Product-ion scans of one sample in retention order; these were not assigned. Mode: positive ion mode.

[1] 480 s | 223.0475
mz 208.9955 intens 100
mz 190.9825 intens 82
mz 207.0135 intens 80
mz 208.0145 intens 25
mz 191.9780 intens 13
mz 209.9947 intens 10
mz 132.9940 intens 10
mz 91.0292 intens 9
mz 210.9860 intens 9
mz 192.9782 intens 7
mz 159.9256 intens 6
mz 184.1900 intens 5
mz 114.9262 intens 5

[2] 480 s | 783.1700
mz 783.1705 intens 100
mz 184.0550 intens 60
mz 781.1942 intens 5
mz 781.6517 intens 4
mz 185.0564 intens 4
mz 474.3666 intens 3

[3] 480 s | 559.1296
mz 559.1281 intens 100
mz 184.8702 intens 12
mz 223.0438 intens 5
mz 284.8009 intens 4
mz 121.0759 intens 4
mz 225.0236 intens 3
mz 284.9947 intens 3
mz 557.4466 intens 3
mz 105.0435 intens 3
mz 226.9356 intens 2

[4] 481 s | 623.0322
mz 623.0317 intens 100
mz 540.0044 intens 90
mz 477.9859 intens 34
mz 558.0146 intens 30
mz 475.9902 intens 20
mz 393.9631 intens 19
mz 455.9834 intens 18
mz 413.9719 intens 13
mz 415.9667 intens 13
mz 331.9444 intens 11
mz 541.0070 intens 11
mz 351.9514 intens 8
mz 289.9316 intens 7
mz 457.9770 intens 5
mz 478.9828 intens 5
mz 125.9672 intens 4
mz 353.9469 intens 4
mz 290.9149 intens 4

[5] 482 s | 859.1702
mz 859.1696 intens 100
mz 184.0555 intens 8
mz 359.0222 intens 2
mz 357.0580 intens 2
mz 360.0241 intens 2
mz 857.2112 intens 1
mz 856.2177 intens 1
mz 599.5034 intens 1
mz 482.3531 intens 1
mz 355.0582 intens 1
mz 416.0406 intens 1
mz 185.0555 intens 1
mz 633.1495 intens 1
mz 216.9037 intens 1
mz 415.0388 intens 1
mz 358.0326 intens 1
mz 361.0178 intens 1
mz 600.5112 intens 1

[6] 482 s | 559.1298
mz 559.1294 intens 100
mz 184.8726 intens 17
mz 358.0596 intens 8
mz 158.9418 intens 5
mz 355.0532 intens 5
mz 356.0593 intens 4
mz 556.4881 intens 4
mz 225.0311 intens 4
mz 227.0294 intens 4
mz 284.9952 intens 4
mz 556.3762 intens 4
mz 95.0587 intens 4
mz 284.8034 intens 3

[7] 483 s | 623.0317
mz 623.0317 intens 100
mz 540.0046 intens 76
mz 477.9862 intens 28
mz 558.0161 intens 24
mz 475.9897 intens 16
mz 393.9640 intens 14
mz 455.9822 intens 14
mz 415.9650 intens 10
mz 413.9701 intens 10
mz 541.0062 intens 10
mz 331.9437 intens 9
mz 351.9519 intens 5
mz 457.9773 intens 5
mz 289.9307 intens 4

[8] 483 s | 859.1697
mz 859.1675 intens 100
mz 184.0528 intens 30
mz 856.2220 intens 4
mz 599.5065 intens 3
mz 718.6368 intens 3
mz 357.0586 intens 3
mz 358.0555 intens 3
mz 719.6287 intens 3
mz 857.2050 intens 3
mz 355.0594 intens 2
mz 185.0536 intens 2
mz 633.1455 intens 2
mz 855.5803 intens 2
mz 360.0246 intens 2
mz 857.5474 intens 2
mz 313.2686 intens 2
mz 601.0766 intens 2
mz 104.0808 intens 2

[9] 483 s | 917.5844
mz 551.2643 intens 100
mz 552.2679 intens 62
mz 917.5840 intens 58
mz 639.2820 intens 43
mz 640.2873 intens 19
mz 553.2711 intens 15
mz 830.5741 intens 8
mz 607.2542 intens 6
mz 638.2814 intens 6
mz 831.5817 intens 4

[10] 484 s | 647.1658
mz 647.1663 intens 100
mz 237.0634 intens 3
mz 264.2578 intens 3
mz 520.5060 intens 2
mz 355.0619 intens 2
mz 502.4960 intens 2
mz 357.0571 intens 2
mz 223.0464 intens 2
mz 645.1612 intens 2
mz 644.5648 intens 2
mz 286.9957 intens 2
mz 346.7801 intens 2
mz 111.0899 intens 2
mz 522.5150 intens 2
mz 184.8722 intens 2
mz 301.0469 intens 2
mz 265.2598 intens 1
mz 373.0893 intens 1

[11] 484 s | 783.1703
mz 783.1691 intens 100
mz 184.0544 intens 26
mz 355.0612 intens 3
mz 781.1915 intens 2
mz 185.0571 intens 2
mz 779.5963 intens 2
mz 357.0600 intens 1

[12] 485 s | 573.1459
mz 573.1454 intens 100
mz 301.0487 intens 4
mz 239.0598 intens 3
mz 357.0599 intens 3
mz 237.0647 intens 3
mz 299.0488 intens 2
mz 300.0508 intens 2
mz 355.0609 intens 2
mz 223.0472 intens 1
mz 356.0669 intens 1
mz 225.0434 intens 1
mz 302.0477 intens 1
mz 238.0660 intens 1
mz 282.0404 intens 1
mz 224.0498 intens 1
mz 268.9833 intens 1
mz 283.0386 intens 1
mz 286.0074 intens 1

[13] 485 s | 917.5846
mz 551.2639 intens 100
mz 917.5837 intens 58
mz 552.2672 intens 57
mz 639.2805 intens 55
mz 640.2839 intens 19
mz 553.2723 intens 16
mz 830.5735 intens 10
mz 607.2523 intens 7
mz 831.5728 intens 6
mz 579.2653 intens 5
mz 638.2753 intens 5
mz 885.5560 intens 4
mz 510.3874 intens 4

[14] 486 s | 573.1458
mz 573.1456 intens 100
mz 237.0650 intens 4
mz 301.0493 intens 4
mz 357.0602 intens 3
mz 239.0626 intens 3
mz 299.0512 intens 3
mz 238.0658 intens 2
mz 300.0500 intens 2
mz 356.0623 intens 2
mz 223.0487 intens 1
mz 358.0579 intens 1
mz 283.0374 intens 1
mz 355.0609 intens 1
mz 225.0290 intens 1
mz 286.9962 intens 1
mz 285.9980 intens 1
mz 281.0375 intens 1
mz 224.0497 intens 1

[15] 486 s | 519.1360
mz 299.0502 intens 100
mz 281.0384 intens 40
mz 149.0230 intens 40
mz 167.0351 intens 29
mz 300.0510 intens 28
mz 344.9672 intens 23
mz 301.0481 intens 16
mz 225.0270 intens 14
mz 147.0435 intens 14
mz 326.9559 intens 12
mz 282.0392 intens 11
mz 359.0193 intens 10
mz 283.0232 intens 10
mz 239.0804 intens 9
mz 415.0301 intens 9
mz 345.9664 intens 8
mz 221.0675 intens 7
mz 73.0160 intens 6

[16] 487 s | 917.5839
mz 551.2637 intens 100
mz 917.5845 intens 56
mz 552.2698 intens 51
mz 639.2817 intens 46
mz 640.2823 intens 21
mz 830.5729 intens 12
mz 553.2734 intens 11
mz 831.5805 intens 7
mz 607.2524 intens 6
mz 641.2883 intens 5
mz 885.5562 intens 4
mz 638.2715 intens 4

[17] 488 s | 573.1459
mz 573.1456 intens 100
mz 237.0641 intens 4
mz 239.0636 intens 4
mz 299.0504 intens 4
mz 301.0461 intens 4
mz 238.0656 intens 3
mz 357.0601 intens 3
mz 300.0506 intens 3
mz 223.0510 intens 2
mz 227.0234 intens 2
mz 356.0643 intens 2
mz 302.0499 intens 2
mz 285.9981 intens 1
mz 286.9942 intens 1
mz 283.0365 intens 1
mz 184.8718 intens 1
mz 151.0194 intens 1
mz 361.0178 intens 1

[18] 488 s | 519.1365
mz 299.0506 intens 100
mz 281.0381 intens 52
mz 225.0276 intens 48
mz 149.0228 intens 34
mz 300.0520 intens 31
mz 223.0473 intens 28
mz 167.0351 intens 25
mz 344.9661 intens 23
mz 239.0805 intens 13
mz 207.0164 intens 12
mz 282.0401 intens 11
mz 301.0507 intens 11
mz 283.0208 intens 10
mz 221.0679 intens 9
mz 359.0192 intens 9
mz 226.0282 intens 7
mz 326.9576 intens 7
mz 415.0318 intens 7

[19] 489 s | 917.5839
mz 551.2640 intens 100
mz 552.2698 intens 58
mz 917.5837 intens 58
mz 639.2804 intens 49
mz 640.2836 intens 16
mz 553.2712 intens 13
mz 830.5745 intens 11
mz 607.2574 intens 7
mz 831.5743 intens 7
mz 638.2722 intens 6
mz 641.2878 intens 5
mz 885.5587 intens 4

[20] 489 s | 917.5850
mz 551.2629 intens 100
mz 552.2689 intens 56
mz 917.5835 intens 51
mz 639.2815 intens 45
mz 640.2855 intens 19
mz 553.2720 intens 16
mz 830.5747 intens 12
mz 607.2527 intens 6
mz 638.2701 intens 6
mz 831.5778 intens 6
mz 579.2618 intens 5
mz 885.5573 intens 4
mz 510.3899 intens 4

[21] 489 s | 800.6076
mz 800.6072 intens 100
mz 104.0808 intens 16
mz 132.0792 intens 8
mz 184.0536 intens 6
mz 133.0833 intens 2
mz 472.3586 intens 2
mz 739.5154 intens 1
mz 105.0847 intens 1
mz 178.0916 intens 1
mz 490.3685 intens 1
mz 573.1484 intens 1
mz 621.4789 intens 1
mz 797.2075 intens 1
mz 797.6247 intens 1
mz 745.4823 intens 1
mz 797.5336 intens 1
mz 299.0500 intens 1

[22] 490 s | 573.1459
mz 573.1451 intens 100
mz 184.8705 intens 3
mz 301.0487 intens 3
mz 281.0414 intens 3
mz 285.0035 intens 3
mz 237.0662 intens 3
mz 227.0235 intens 3
mz 571.4243 intens 2
mz 358.0590 intens 2
mz 200.9347 intens 2
mz 302.0494 intens 2
mz 346.7762 intens 2
mz 225.0516 intens 2
mz 149.0250 intens 2
mz 356.0681 intens 2
mz 283.0415 intens 1
mz 226.0377 intens 1
mz 209.0104 intens 1

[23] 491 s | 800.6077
mz 800.6077 intens 100
mz 104.0801 intens 23
mz 132.0780 intens 10
mz 184.0546 intens 8
mz 178.0888 intens 3
mz 739.5121 intens 2
mz 472.3697 intens 2
mz 86.0673 intens 1
mz 797.5486 intens 1
mz 544.3695 intens 1
mz 146.9588 intens 1
mz 745.4720 intens 1

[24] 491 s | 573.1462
mz 573.1451 intens 100
mz 357.0529 intens 6
mz 301.0468 intens 4
mz 106.0486 intens 4
mz 268.9864 intens 4
mz 286.9931 intens 3
mz 239.0595 intens 3
mz 537.2100 intens 3
mz 438.2235 intens 2
mz 300.0498 intens 2
mz 223.0486 intens 2
mz 355.0570 intens 2
mz 269.9849 intens 2
mz 284.0631 intens 2

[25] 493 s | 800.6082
mz 800.6072 intens 100
mz 104.0802 intens 18
mz 132.0782 intens 8
mz 184.0551 intens 6
mz 178.0890 intens 1
mz 105.0824 intens 1
mz 739.5155 intens 1
mz 355.0537 intens 1
mz 798.5526 intens 1
mz 797.5215 intens 1
mz 621.4948 intens 1

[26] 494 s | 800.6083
mz 800.6077 intens 100
mz 104.0802 intens 16
mz 132.0782 intens 8
mz 184.0552 intens 6
mz 797.5488 intens 2
mz 105.0826 intens 2
mz 798.5633 intens 2
mz 178.0880 intens 2
mz 797.1938 intens 1
mz 739.5129 intens 1
mz 635.4385 intens 1
mz 472.3625 intens 1
mz 787.5750 intens 1
mz 798.6834 intens 1
mz 745.4987 intens 1
mz 798.1990 intens 1
mz 562.3723 intens 1
mz 265.2024 intens 1

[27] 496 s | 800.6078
mz 800.6070 intens 100
mz 104.0799 intens 16
mz 132.0779 intens 9
mz 184.0550 intens 8
mz 787.5699 intens 4
mz 438.2464 intens 2
mz 739.5146 intens 2
mz 178.0880 intens 2
mz 275.1880 intens 2
mz 314.2918 intens 2
mz 246.0460 intens 1
mz 164.0335 intens 1
mz 769.5770 intens 1
mz 456.2592 intens 1
mz 105.0830 intens 1
mz 798.1863 intens 1
mz 265.2047 intens 1
mz 740.5132 intens 1

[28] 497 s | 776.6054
mz 776.6080 intens 100
mz 184.0559 intens 40
mz 104.0810 intens 16
mz 132.0786 intens 6
mz 774.6299 intens 4
mz 641.0478 intens 3
mz 633.1506 intens 3
mz 184.8703 intens 3
mz 472.3632 intens 2
mz 772.6201 intens 2
mz 773.6102 intens 2
mz 185.0634 intens 2
mz 634.1436 intens 2
mz 774.5452 intens 2
mz 480.1758 intens 2
mz 491.3773 intens 2
mz 339.1862 intens 2
mz 635.1582 intens 2

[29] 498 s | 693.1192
mz 693.1182 intens 100
mz 678.6406 intens 2
mz 691.4801 intens 1
mz 357.0618 intens 1
mz 282.2686 intens 1
mz 223.0480 intens 1
mz 633.1528 intens 1
mz 300.2735 intens 1
mz 280.2532 intens 1
mz 284.7946 intens 1
mz 679.6388 intens 1
mz 419.9889 intens 1
mz 420.9874 intens 1
mz 634.1484 intens 1
mz 184.0552 intens 1
mz 675.1052 intens 1
mz 184.8722 intens 1

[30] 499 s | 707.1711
mz 707.1703 intens 100
mz 357.0592 intens 4
mz 355.0614 intens 2
mz 356.0629 intens 2
mz 299.0504 intens 2
mz 223.0472 intens 2
mz 361.0175 intens 1
mz 359.0208 intens 1
mz 300.0522 intens 1
mz 301.0497 intens 1
mz 431.0838 intens 1
mz 360.0201 intens 1
mz 358.0604 intens 1
mz 371.0927 intens 1
mz 286.9955 intens 1
mz 373.0897 intens 1
mz 225.0421 intens 1
mz 372.0915 intens 1

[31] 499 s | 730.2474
mz 355.0612 intens 100
mz 467.0969 intens 62
mz 541.1200 intens 60
mz 359.0203 intens 56
mz 223.0476 intens 55
mz 429.0832 intens 45
mz 371.0934 intens 35
mz 474.3733 intens 35
mz 285.0265 intens 35
mz 299.0518 intens 32
mz 356.0626 intens 27
mz 468.0990 intens 27
mz 360.0207 intens 23
mz 357.0613 intens 23
mz 430.0862 intens 23
mz 341.0044 intens 22
mz 542.1207 intens 21
mz 284.9965 intens 20

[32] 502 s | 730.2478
mz 355.0622 intens 100
mz 359.0207 intens 75
mz 429.0834 intens 42
mz 356.0624 intens 40
mz 223.0477 intens 37
mz 299.0522 intens 34
mz 360.0202 intens 34
mz 341.0094 intens 30
mz 371.0932 intens 28
mz 361.0196 intens 28
mz 430.0844 intens 28
mz 225.0278 intens 26
mz 284.9980 intens 25
mz 357.0593 intens 23
mz 467.0989 intens 23
mz 239.0804 intens 20
mz 541.1190 intens 20
mz 167.0353 intens 19

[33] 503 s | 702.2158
mz 355.0615 intens 100
mz 299.0508 intens 40
mz 223.0478 intens 40
mz 359.0203 intens 39
mz 356.0622 intens 35
mz 284.9979 intens 26
mz 371.0933 intens 26
mz 429.0829 intens 23
mz 357.0596 intens 19
mz 281.0391 intens 18
mz 341.0088 intens 18
mz 225.0279 intens 15
mz 360.0211 intens 13
mz 300.0515 intens 11
mz 266.9862 intens 11
mz 430.0842 intens 10
mz 297.0710 intens 10
mz 372.0943 intens 8

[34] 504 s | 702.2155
mz 355.0614 intens 100
mz 299.0508 intens 46
mz 359.0203 intens 44
mz 223.0478 intens 40
mz 356.0624 intens 36
mz 284.9979 intens 29
mz 371.0936 intens 23
mz 429.0829 intens 22
mz 357.0599 intens 21
mz 225.0280 intens 17
mz 281.0391 intens 16
mz 341.0085 intens 15
mz 360.0212 intens 14
mz 300.0518 intens 12
mz 266.9864 intens 11
mz 430.0840 intens 10
mz 297.0711 intens 9
mz 224.0490 intens 9

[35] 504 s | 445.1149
mz 359.0201 intens 100
mz 149.0226 intens 68
mz 167.0349 intens 62
mz 225.0278 intens 61
mz 341.0087 intens 48
mz 73.0164 intens 30
mz 360.0210 intens 28
mz 147.0437 intens 27
mz 342.9929 intens 22
mz 361.0170 intens 21
mz 324.9774 intens 18
mz 207.0154 intens 18
mz 226.0264 intens 14
mz 91.0285 intens 14
mz 342.0090 intens 13
mz 299.0501 intens 10
mz 343.9900 intens 9
mz 325.9800 intens 8

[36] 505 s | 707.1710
mz 707.1713 intens 100
mz 357.0601 intens 4
mz 355.0616 intens 3
mz 356.0620 intens 3
mz 223.0479 intens 2
mz 299.0510 intens 2
mz 301.0485 intens 2
mz 361.0183 intens 2
mz 359.0205 intens 1
mz 284.9981 intens 1
mz 225.0422 intens 1
mz 358.0590 intens 1
mz 300.0518 intens 1
mz 360.0209 intens 1
mz 286.9951 intens 1
mz 373.0917 intens 1
mz 431.0825 intens 1
mz 224.0494 intens 1

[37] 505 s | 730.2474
mz 355.0635 intens 100
mz 467.0973 intens 49
mz 541.1198 intens 46
mz 359.0204 intens 41
mz 429.0826 intens 39
mz 299.0526 intens 37
mz 356.0607 intens 35
mz 149.0235 intens 32
mz 223.0467 intens 32
mz 285.0238 intens 30
mz 357.0579 intens 28
mz 167.0358 intens 27
mz 371.0910 intens 27
mz 474.3734 intens 25
mz 468.1007 intens 23
mz 184.0547 intens 22
mz 360.0225 intens 21
mz 225.0282 intens 19

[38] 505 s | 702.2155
mz 355.0613 intens 100
mz 359.0205 intens 44
mz 223.0478 intens 41
mz 299.0507 intens 40
mz 356.0622 intens 33
mz 284.9980 intens 26
mz 429.0833 intens 24
mz 371.0924 intens 24
mz 357.0596 intens 18
mz 225.0278 intens 17
mz 281.0390 intens 16
mz 341.0086 intens 15
mz 300.0517 intens 14
mz 360.0203 intens 12
mz 297.0710 intens 10
mz 224.0488 intens 9
mz 430.0833 intens 9
mz 266.9869 intens 8

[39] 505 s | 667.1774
mz 359.0204 intens 100
mz 341.0089 intens 37
mz 360.0209 intens 31
mz 355.0615 intens 27
mz 225.0276 intens 27
mz 239.0800 intens 25
mz 149.0228 intens 21
mz 429.0829 intens 21
mz 284.9976 intens 19
mz 167.0353 intens 18
mz 299.0506 intens 18
mz 361.0189 intens 17
mz 342.0091 intens 13
mz 73.0159 intens 13
mz 221.0687 intens 11
mz 430.0851 intens 11
mz 356.0621 intens 9
mz 147.0437 intens 8

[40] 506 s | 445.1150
mz 359.0203 intens 100
mz 225.0278 intens 56
mz 149.0235 intens 55
mz 167.0352 intens 48
mz 341.0083 intens 43
mz 360.0208 intens 30
mz 147.0436 intens 30
mz 342.9890 intens 26
mz 324.9780 intens 26
mz 361.0182 intens 22
mz 73.0158 intens 20
mz 207.0153 intens 15
mz 342.0103 intens 15
mz 284.9952 intens 13
mz 226.0293 intens 12
mz 299.0495 intens 12
mz 223.0451 intens 12
mz 168.0363 intens 9

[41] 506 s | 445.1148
mz 359.0191 intens 100
mz 149.0227 intens 82
mz 225.0275 intens 63
mz 167.0344 intens 59
mz 341.0081 intens 46
mz 360.0204 intens 41
mz 73.0162 intens 38
mz 147.0441 intens 31
mz 324.9753 intens 26
mz 342.9901 intens 26
mz 361.0195 intens 21
mz 284.9993 intens 16
mz 342.0113 intens 15
mz 91.0297 intens 14
mz 299.0504 intens 13
mz 223.0477 intens 13
mz 207.0148 intens 13
mz 226.0286 intens 11

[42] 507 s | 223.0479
mz 208.9948 intens 100
mz 207.0151 intens 86
mz 190.9826 intens 76
mz 209.9950 intens 22
mz 208.0140 intens 13
mz 73.0156 intens 9
mz 191.9818 intens 9
mz 169.0125 intens 8
mz 210.9897 intens 7
mz 192.9873 intens 5
mz 151.0014 intens 5
mz 180.9604 intens 4
mz 154.9969 intens 4

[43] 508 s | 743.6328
mz 743.6320 intens 100
mz 380.3087 intens 42
mz 381.3124 intens 12
mz 439.3850 intens 9
mz 116.0457 intens 6
mz 440.3894 intens 2
mz 265.2383 intens 2
mz 398.3200 intens 2
mz 382.3171 intens 2
mz 741.6160 intens 2

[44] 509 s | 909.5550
mz 631.2537 intens 100
mz 909.5557 intens 79
mz 632.2584 intens 39
mz 743.6320 intens 28
mz 744.6349 intens 15
mz 633.2600 intens 9
mz 581.2175 intens 8
mz 709.1724 intens 7
mz 613.2440 intens 7
mz 708.1705 intens 7
mz 707.1766 intens 7
mz 555.2379 intens 6
mz 587.2645 intens 5
mz 614.2457 intens 5
mz 745.6388 intens 4
mz 537.2269 intens 4

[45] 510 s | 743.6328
mz 743.6323 intens 100
mz 380.3087 intens 43
mz 381.3121 intens 12
mz 439.3844 intens 9
mz 116.0448 intens 8
mz 440.3880 intens 3
mz 265.2390 intens 2
mz 741.6166 intens 2

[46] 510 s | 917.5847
mz 551.2643 intens 100
mz 917.5829 intens 65
mz 552.2689 intens 51
mz 639.2823 intens 50
mz 640.2862 intens 21
mz 553.2715 intens 16
mz 830.5729 intens 10
mz 607.2540 intens 6
mz 831.5747 intens 6
mz 638.2760 intens 5

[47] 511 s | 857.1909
mz 857.1895 intens 100
mz 184.0528 intens 10
mz 355.0618 intens 4
mz 855.1988 intens 3
mz 299.0472 intens 3
mz 356.0615 intens 2
mz 223.0451 intens 2
mz 357.0533 intens 2
mz 262.2373 intens 2
mz 854.5115 intens 2
mz 431.0857 intens 2
mz 855.5098 intens 1
mz 678.6356 intens 1
mz 361.0215 intens 1
mz 224.0433 intens 1
mz 225.0285 intens 1
mz 323.2094 intens 1
mz 633.1490 intens 1

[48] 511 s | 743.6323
mz 743.6322 intens 100
mz 380.3084 intens 39
mz 381.3123 intens 10
mz 439.3853 intens 9
mz 116.0452 intens 6
mz 440.3884 intens 3
mz 265.2405 intens 2

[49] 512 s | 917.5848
mz 551.2638 intens 100
mz 917.5844 intens 66
mz 552.2679 intens 51
mz 639.2806 intens 50
mz 640.2832 intens 23
mz 553.2733 intens 14
mz 830.5760 intens 11
mz 831.5781 intens 6
mz 638.2744 intens 6
mz 607.2531 intens 6
mz 641.2872 intens 4
mz 579.2582 intens 4

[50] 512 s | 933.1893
mz 933.1895 intens 100
mz 706.5391 intens 5
mz 707.5464 intens 4
mz 931.2281 intens 4
mz 930.2298 intens 3
mz 707.1729 intens 3
mz 359.0248 intens 2
mz 929.2142 intens 2
mz 305.9685 intens 2
mz 358.0439 intens 2
mz 708.1695 intens 2
mz 356.0625 intens 1
mz 355.0607 intens 1
mz 675.1068 intens 1
mz 357.0379 intens 1
mz 223.0469 intens 1
mz 415.0334 intens 1
mz 299.0497 intens 1

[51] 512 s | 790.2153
mz 786.6221 intens 100
mz 788.6047 intens 81
mz 787.6285 intens 72
mz 184.0543 intens 53
mz 651.5333 intens 47
mz 104.0798 intens 22
mz 355.0587 intens 18
mz 787.5638 intens 16
mz 652.5343 intens 14
mz 132.0807 intens 14
mz 732.5624 intens 13
mz 729.4750 intens 13
mz 653.5515 intens 12
mz 101.0454 intens 10
mz 146.9624 intens 10
mz 733.5732 intens 8
mz 522.3779 intens 7
mz 284.8019 intens 7

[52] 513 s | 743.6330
mz 743.6328 intens 100
mz 380.3091 intens 36
mz 381.3118 intens 10
mz 439.3836 intens 7
mz 116.0452 intens 4
mz 440.3881 intens 2
mz 382.3141 intens 2
mz 265.2397 intens 2
mz 336.3192 intens 2
mz 741.6204 intens 2

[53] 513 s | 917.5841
mz 551.2640 intens 100
mz 917.5837 intens 67
mz 552.2684 intens 55
mz 639.2809 intens 53
mz 640.2848 intens 20
mz 553.2729 intens 14
mz 830.5739 intens 10
mz 607.2552 intens 7
mz 638.2761 intens 7
mz 831.5797 intens 6
mz 885.5587 intens 5
mz 641.2890 intens 4

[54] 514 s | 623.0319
mz 623.0316 intens 100
mz 540.0042 intens 79
mz 477.9855 intens 30
mz 558.0152 intens 26
mz 475.9904 intens 17
mz 393.9631 intens 16
mz 455.9831 intens 15
mz 413.9698 intens 11
mz 415.9669 intens 10
mz 541.0070 intens 9
mz 331.9444 intens 8
mz 351.9502 intens 6
mz 457.9771 intens 5
mz 289.9305 intens 5
mz 290.9151 intens 4
mz 373.9555 intens 4

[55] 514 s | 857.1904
mz 857.1896 intens 100
mz 355.0610 intens 3
mz 357.0590 intens 2
mz 356.0625 intens 2
mz 299.0508 intens 2
mz 184.0540 intens 1
mz 431.0855 intens 1
mz 359.0192 intens 1
mz 223.0460 intens 1
mz 358.0581 intens 1
mz 855.1945 intens 1
mz 224.0497 intens 1
mz 853.5175 intens 1
mz 429.0856 intens 1
mz 361.0193 intens 1
mz 373.0912 intens 1
mz 284.9980 intens 1
mz 360.0209 intens 1

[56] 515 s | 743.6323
mz 743.6320 intens 100
mz 380.3092 intens 37
mz 381.3121 intens 10
mz 439.3846 intens 8
mz 116.0454 intens 6
mz 440.3876 intens 3
mz 265.2392 intens 2
mz 741.6141 intens 2

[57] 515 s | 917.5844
mz 551.2639 intens 100
mz 917.5843 intens 61
mz 552.2678 intens 60
mz 639.2811 intens 52
mz 640.2844 intens 23
mz 553.2716 intens 13
mz 830.5753 intens 9
mz 607.2571 intens 7
mz 638.2738 intens 6
mz 831.5794 intens 6
mz 641.2870 intens 5
mz 885.5568 intens 4

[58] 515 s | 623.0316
mz 623.0313 intens 100
mz 540.0039 intens 80
mz 477.9849 intens 28
mz 558.0155 intens 25
mz 393.9640 intens 16
mz 475.9893 intens 16
mz 455.9841 intens 14
mz 413.9715 intens 11
mz 415.9674 intens 9
mz 541.0085 intens 9
mz 331.9433 intens 8
mz 351.9511 intens 6
mz 289.9310 intens 4
mz 457.9798 intens 4
mz 269.9233 intens 4
mz 478.9837 intens 4

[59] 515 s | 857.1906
mz 857.1894 intens 100
mz 721.1888 intens 5
mz 184.0541 intens 3
mz 429.0841 intens 3
mz 355.0625 intens 3
mz 854.6259 intens 3
mz 223.0469 intens 2
mz 356.0612 intens 2
mz 357.0597 intens 2
mz 722.1929 intens 1
mz 430.0813 intens 1
mz 854.5060 intens 1
mz 854.6865 intens 1
mz 853.5126 intens 1
mz 855.4816 intens 1
mz 723.1859 intens 1
mz 361.0191 intens 1
mz 359.0263 intens 1

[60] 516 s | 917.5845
mz 551.2636 intens 100
mz 917.5842 intens 61
mz 552.2688 intens 57
mz 639.2816 intens 48
mz 640.2852 intens 22
mz 553.2717 intens 14
mz 830.5735 intens 12
mz 607.2560 intens 7
mz 638.2739 intens 6
mz 831.5774 intens 5
mz 641.2858 intens 5

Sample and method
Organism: Cyanobacteria
MS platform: maXis
Method: C18 reversed phase, ESI, maXis Q-TOF
Data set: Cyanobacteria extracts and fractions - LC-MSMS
